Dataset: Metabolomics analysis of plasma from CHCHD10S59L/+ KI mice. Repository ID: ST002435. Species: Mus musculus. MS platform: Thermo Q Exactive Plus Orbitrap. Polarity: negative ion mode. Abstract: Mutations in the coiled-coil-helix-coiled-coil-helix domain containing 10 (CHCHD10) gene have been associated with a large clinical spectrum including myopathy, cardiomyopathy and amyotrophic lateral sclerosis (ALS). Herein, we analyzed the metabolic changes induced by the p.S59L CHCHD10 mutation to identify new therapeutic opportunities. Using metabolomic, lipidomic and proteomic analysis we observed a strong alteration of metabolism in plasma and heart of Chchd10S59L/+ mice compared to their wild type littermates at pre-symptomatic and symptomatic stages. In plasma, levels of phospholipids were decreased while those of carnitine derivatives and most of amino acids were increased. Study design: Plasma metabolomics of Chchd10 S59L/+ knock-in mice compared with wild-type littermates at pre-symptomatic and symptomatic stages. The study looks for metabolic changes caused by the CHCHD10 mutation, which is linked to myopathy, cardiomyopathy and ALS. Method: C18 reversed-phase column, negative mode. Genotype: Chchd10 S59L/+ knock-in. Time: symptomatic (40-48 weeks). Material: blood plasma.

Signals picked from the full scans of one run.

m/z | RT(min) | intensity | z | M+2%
184.915 | 13.48 | 4.9e5 | - | -
117.918 | 13.49 | 1.4e6 | - | -
485.280 | 13.50 | 5.9e5 | - | -
100.925 | 13.51 | 3.9e5 | - | -
146.960 | 13.52 | 6.3e5 | - | -
131.943 | 13.54 | 9.7e5 | - | -
114.933 | 13.55 | 7.6e5 | - | -
117.918 | 13.56 | 1.5e6 | - | -
115.907 | 13.56 | 3.2e5 | - | -
421.227 | 13.59 | 3.5e5 | 1 | -
117.918 | 13.60 | 1.5e6 | - | -
114.933 | 13.63 | 7.8e5 | - | -
540.331 | 13.63 | 6.3e5 | - | -
447.144 | 13.63 | 3.0e5 | - | -
116.920 | 13.65 | 5.6e6 | - | -
114.933 | 13.68 | 7.6e5 | - | -
443.302 | 13.68 | 3.6e5 | 1 | -
131.943 | 13.69 | 1.1e6 | - | -
297.244 | 13.69 | 3.5e5 | 1 | -
227.201 | 13.69 | 4.3e5 | 1 | -
493.135 | 13.69 | 3.9e5 | 1 | -
425.148 | 13.70 | 4.1e5 | 1 | -
363.177 | 13.70 | 3.7e5 | 1 | -
295.189 | 13.70 | 3.5e5 | 1 | -
431.164 | 13.70 | 3.0e5 | 1 | -
327.127 | 13.70 | 8.9e5 | 1 | -
357.160 | 13.70 | 4.3e5 | 1 | -
561.122 | 13.70 | 3.3e5 | 1 | -
445.297 | 13.73 | 5.2e5 | 1 | -
435.312 | 13.75 | 8.5e5 | 1 | -
114.933 | 13.76 | 8.0e5 | - | -
311.169 | 13.76 | 5.9e6 | 1 | -
285.244 | 13.78 | 8.6e5 | 1 | -
379.157 | 13.78 | 7.8e5 | - | -
313.165 | 13.78 | 3.2e5 | - | -
114.933 | 13.78 | 7.5e5 | - | -
335.260 | 13.80 | 4.7e5 | 1 | -
100.925 | 13.83 | 4.2e5 | - | -
114.933 | 13.84 | 8.1e5 | - | -
421.297 | 13.86 | 3.7e5 | 1 | -
90.932 | 13.86 | 3.3e5 | - | -
145.923 | 13.87 | 3.3e5 | - | -
114.933 | 13.88 | 7.8e5 | - | -
391.287 | 13.89 | 5.6e5 | 1 | -
117.918 | 13.91 | 1.5e6 | - | -
449.328 | 13.92 | 5.3e5 | - | -
297.244 | 13.92 | 4.0e5 | 1 | -
146.960 | 13.93 | 6.2e5 | - | -
113.988 | 13.93 | 6.5e5 | - | -
146.960 | 13.94 | 5.6e5 | - | -
131.943 | 13.97 | 1.2e6 | - | -
114.933 | 14.00 | 7.8e5 | - | -
115.907 | 14.00 | 4.1e5 | - | -
349.275 | 14.01 | 1.5e6 | 1 | -
417.263 | 14.02 | 4.9e5 | 1 | -
117.918 | 14.03 | 1.6e6 | - | -
102.956 | 14.06 | 6.2e5 | - | -
341.143 | 14.07 | 3.4e5 | 1 | -
114.933 | 14.08 | 8.1e5 | - | -
285.208 | 14.08 | 5.9e5 | 1 | -
271.228 | 14.08 | 3.7e5 | - | -
313.239 | 14.09 | 4.3e5 | 1 | -
118.926 | 14.10 | 5.4e5 | - | -
132.941 | 14.15 | 3.2e5 | - | -
419.317 | 14.17 | 8.2e5 | 1 | -
146.960 | 14.17 | 6.1e5 | - | -
100.925 | 14.17 | 4.6e5 | - | -
114.933 | 14.18 | 7.8e5 | - | -
571.290 | 14.21 | 1.5e6 | - | -
572.293 | 14.23 | 4.5e5 | - | -
114.933 | 14.23 | 8.9e5 | - | -
100.925 | 14.24 | 4.6e5 | - | -
433.333 | 14.26 | 6.3e5 | 1 | -
131.943 | 14.28 | 1.2e6 | - | -
114.933 | 14.31 | 7.9e5 | - | -
131.943 | 14.38 | 1.2e6 | - | -
117.918 | 14.39 | 1.6e6 | - | -
568.363 | 14.42 | 3.1e5 | - | -
377.273 | 14.44 | 5.6e5 | 1 | -
391.208 | 14.45 | 3.5e5 | 1 | -
255.233 | 14.45 | 4.4e5 | - | -
385.191 | 14.45 | 3.3e5 | 1 | -
521.166 | 14.45 | 3.0e5 | 1 | -
355.159 | 14.46 | 4.7e5 | 1 | -
117.924 | 14.48 | 5.5e5 | - | -
114.933 | 14.49 | 8.4e5 | - | -
100.925 | 14.49 | 4.6e5 | - | -
113.988 | 14.54 | 6.3e5 | - | -
117.918 | 14.55 | 1.7e6 | - | -
100.925 | 14.55 | 4.6e5 | 1 | -
146.960 | 14.59 | 5.4e5 | - | -
453.271 | 14.60 | 3.1e5 | 1 | -
294.183 | 14.60 | 1.8e6 | - | -
295.175 | 14.60 | 5.6e5 | 1 | -
497.142 | 14.60 | 3.4e5 | - | -
361.167 | 14.62 | 1.3e6 | - | -
429.154 | 14.62 | 4.6e5 | - | -
281.249 | 14.63 | 3.4e5 | 1 | -
293.180 | 14.65 | 1.2e7 | - | -
131.943 | 14.67 | 1.2e6 | - | -
114.933 | 14.71 | 7.1e5 | - | -
115.907 | 14.74 | 3.0e5 | - | -
113.988 | 14.76 | 7.0e5 | - | -
114.933 | 14.77 | 7.4e5 | - | -
114.933 | 14.80 | 7.4e5 | - | -
832.608 | 14.81 | 5.3e5 | - | -
131.943 | 14.82 | 1.2e6 | - | -
89.023 | 14.82 | 6.7e5 | - | -
100.932 | 14.83 | 3.0e5 | - | -
114.933 | 14.84 | 7.1e5 | - | -
830.593 | 14.89 | 4.4e5 | - | -
597.305 | 14.92 | 4.8e5 | - | -
114.933 | 14.95 | 6.8e5 | - | -
100.925 | 14.95 | 4.8e5 | - | -
117.918 | 14.96 | 1.7e6 | - | -
117.918 | 14.99 | 1.7e6 | - | -
114.933 | 15.00 | 6.8e5 | - | -
653.302 | 15.03 | 1.4e6 | 1 | 11
736.139 | 15.03 | 4.9e5 | - | -
283.265 | 15.11 | 3.6e5 | 1 | -
375.294 | 15.16 | 3.5e5 | 1 | -
393.172 | 15.25 | 5.2e5 | - | -
325.185 | 15.27 | 4.1e6 | 1 | -
100.925 | 15.27 | 4.6e5 | - | -
237.117 | 15.31 | 3.4e5 | - | -
100.925 | 15.32 | 5.2e5 | - | -
114.933 | 15.35 | 5.8e5 | - | -
665.070 | 15.35 | 3.3e5 | - | -
666.060 | 15.37 | 1.7e7 | 1 | 13
113.988 | 15.38 | 6.9e5 | - | -
664.066 | 15.42 | 9.5e5 | - | -
89.023 | 15.45 | 6.0e5 | - | -
417.341 | 15.54 | 2.9e5 | - | -
131.943 | 15.58 | 1.2e6 | - | -
115.932 | 15.62 | 3.1e5 | - | -
118.926 | 15.69 | 3.2e5 | - | -
443.230 | 15.75 | 5.3e5 | 1 | -
472.232 | 15.75 | 3.0e5 | 1 | -
90.932 | 15.77 | 3.1e5 | - | -
114.933 | 15.79 | 4.9e5 | - | -
89.023 | 15.80 | 5.2e5 | - | -
385.315 | 15.81 | 7.7e5 | 1 | -
457.373 | 15.82 | 5.4e6 | 1 | 2
100.925 | 15.85 | 5.0e5 | - | -
338.209 | 15.85 | 4.5e5 | - | -
405.193 | 15.90 | 3.3e5 | - | -
337.206 | 15.93 | 2.4e6 | - | -
117.924 | 16.05 | 5.5e5 | - | -
100.932 | 16.10 | 7.2e5 | - | -
536.389 | 16.11 | 5.6e5 | - | -
114.933 | 16.11 | 5.0e5 | - | -
114.933 | 16.19 | 4.2e5 | - | -
114.933 | 16.23 | 4.4e5 | - | -
535.386 | 16.23 | 1.4e6 | - | -
84.989 | 16.32 | 3.4e5 | - | -
146.960 | 16.34 | 5.1e5 | - | -
519.391 | 16.40 | 1.1e6 | 1 | 7
